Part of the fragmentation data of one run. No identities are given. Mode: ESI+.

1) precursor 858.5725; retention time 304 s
858.5751 100
773.5146 13
798.4771 12
534.4881 5
516.4755 5
59.0643 5
262.2542 3
739.4011 2
184.0712 2
776.4838 2
306.9956 1
796.4827 1
739.4126 1
694.4012 1
307.2774 1
514.4676 1
104.1251 1
800.5665 1
654.4193 1
518.4860 1

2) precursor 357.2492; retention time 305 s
357.2501 100
348.2467 38
162.9459 35
222.0171 13
236.2341 12
118.9224 11
264.2714 9
239.1404 6
284.9731 5
236.9758 4
86.0957 3
184.0742 3
327.7062 2
81.0712 2
104.1056 1

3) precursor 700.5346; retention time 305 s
700.5327 100
641.4587 19
517.4683 11
640.4580 6
184.0709 6
516.4630 5
146.9802 1
515.4769 1
522.4789 1
517.4130 1
486.4614 1
477.4777 1
640.4835 1

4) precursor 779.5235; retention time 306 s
779.5265 100
697.5206 98
638.4507 32
514.4611 19
698.5490 5
184.0745 4
776.4926 4
492.4742 3
717.4826 2

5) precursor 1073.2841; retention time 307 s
1073.2842 100
697.5263 51
698.5284 25
638.4561 19
639.4457 8
514.4639 6
1043.2819 5
1055.2441 3
104.1087 3
515.4705 3
1013.7309 2
774.5085 2
773.5215 1
639.4928 1

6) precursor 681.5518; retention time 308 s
681.5507 100
621.3093 51
622.4772 33
498.4835 16
509.1846 15
565.2462 10
639.3203 5
453.1363 3
271.2038 2
335.1764 2
468.4702 2
223.0533 2
279.1135 1
622.3055 1
492.4740 1

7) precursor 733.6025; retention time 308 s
675.5426 100
184.0743 73
715.5830 5
414.2980 4
679.5386 2

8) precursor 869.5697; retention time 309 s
675.5407 100
869.5678 31
184.0735 22
697.5215 4
657.5400 2

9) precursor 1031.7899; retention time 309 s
1031.7883 100
1014.7092 75
971.5341 57
541.3646 31
741.4526 29
694.5182 28
973.8063 25
837.5084 23
741.5006 21
870.5326 16
342.2711 15
104.1109 8
697.5270 7

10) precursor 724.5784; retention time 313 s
665.4706 100
541.4777 71
540.4747 15
664.4669 11
146.9812 2

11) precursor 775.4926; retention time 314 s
775.4833 100
184.0768 8
444.2196 5
715.4590 5
592.4366 2
503.2983 2
773.0120 2
757.5592 2
500.5275 1
185.0786 1
739.5076 1
162.9526 1
716.4423 1

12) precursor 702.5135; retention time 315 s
184.0737 100
185.0762 19
684.5519 4
125.0004 3
700.3384 2

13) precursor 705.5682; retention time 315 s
705.5695 100
184.0728 30
185.0771 13
186.0776 13
187.0797 3
219.1755 3
632.3361 3
687.5565 2
124.9996 2
703.3289 2
702.5898 1
703.3078 1

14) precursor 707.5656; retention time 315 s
707.5644 100
648.4923 29
524.5010 21
494.4914 2
518.4985 2
500.4854 2
705.3459 2
474.4777 1
518.4832 1

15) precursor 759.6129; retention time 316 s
701.5576 100
184.0735 28

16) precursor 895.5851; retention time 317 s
701.5574 100
184.0736 24
895.5872 17

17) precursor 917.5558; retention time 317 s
723.5406 100
664.4650 22
917.5528 12
540.4709 6
184.0710 4
723.5931 3

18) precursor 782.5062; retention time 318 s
782.5123 100
724.5440 17
184.0733 14
564.3401 13
219.1732 10
260.1642 8
346.1774 6
723.4957 6
665.4764 5
541.4737 3
303.1690 2
217.1575 2
665.4583 1
765.9702 1
640.1294 1
540.4815 1
125.0033 1
203.1475 1
780.0201 1
700.5317 1
665.5075 1
599.5027 1

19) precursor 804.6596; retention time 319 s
804.6654 100
184.0732 24
621.4866 6
745.4673 5
185.0755 4
801.9725 3
799.5248 3
786.6191 3
723.5506 3
720.5330 3
786.5067 2
540.4825 2
724.5346 2
104.1109 2
802.1283 1
444.2179 1
518.4928 1
786.5661 1
506.3050 1
799.5635 1
708.5461 1
707.5262 1
680.4340 1
219.1713 1

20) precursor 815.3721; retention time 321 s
815.3740 100
195.0363 58
603.0300 18
621.0402 16
621.3445 15
427.0114 11
797.0603 11
116.9702 4
609.2776 3
445.0309 1

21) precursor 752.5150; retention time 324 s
184.0747 100
540.4780 58
664.4789 20
693.4935 5
569.5146 4
185.0777 3

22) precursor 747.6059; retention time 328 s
689.5602 100
184.0724 34
747.6068 30
689.8787 2

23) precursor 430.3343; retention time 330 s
165.0928 100
166.0954 43
290.2244 34
164.1246 29
192.1121 28
421.3377 23
177.0972 23
163.1169 22
184.0739 17
57.0751 11
219.1327 8
205.1190 8
189.1258 8
149.0949 7
135.1220 7
71.0880 5
206.1334 4

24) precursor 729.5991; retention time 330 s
184.0733 100
185.0765 28
186.0777 15
711.5644 5
670.4333 4
125.0018 4

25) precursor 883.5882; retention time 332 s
689.5607 100
184.0739 29
883.5787 14
786.5115 12
689.6197 5
780.3837 4
823.4756 3
824.5688 3
752.5153 3
700.5627 3
823.5424 2

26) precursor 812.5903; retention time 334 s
754.5396 100
812.5850 31
184.0744 24
752.5322 7
593.4545 4
709.3782 2
753.4888 2

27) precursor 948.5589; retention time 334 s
754.5380 100
948.5654 41
184.0744 10
753.5229 3

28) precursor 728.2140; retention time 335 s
184.0725 100

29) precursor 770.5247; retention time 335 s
770.5339 100
184.0723 18
547.4734 13
711.4427 10
711.4659 8
587.4612 6
710.4299 3
586.5179 3
752.5000 2
710.3077 2
146.9770 2
587.5313 2
164.9841 1

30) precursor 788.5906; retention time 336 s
730.5372 100
184.0738 24
594.4753 4

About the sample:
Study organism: Homo sapiens/Rattus norvegicus
Study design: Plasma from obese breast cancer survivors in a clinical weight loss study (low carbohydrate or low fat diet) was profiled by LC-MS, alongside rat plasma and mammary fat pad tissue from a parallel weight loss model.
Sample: method: QTOF positive mode
Study: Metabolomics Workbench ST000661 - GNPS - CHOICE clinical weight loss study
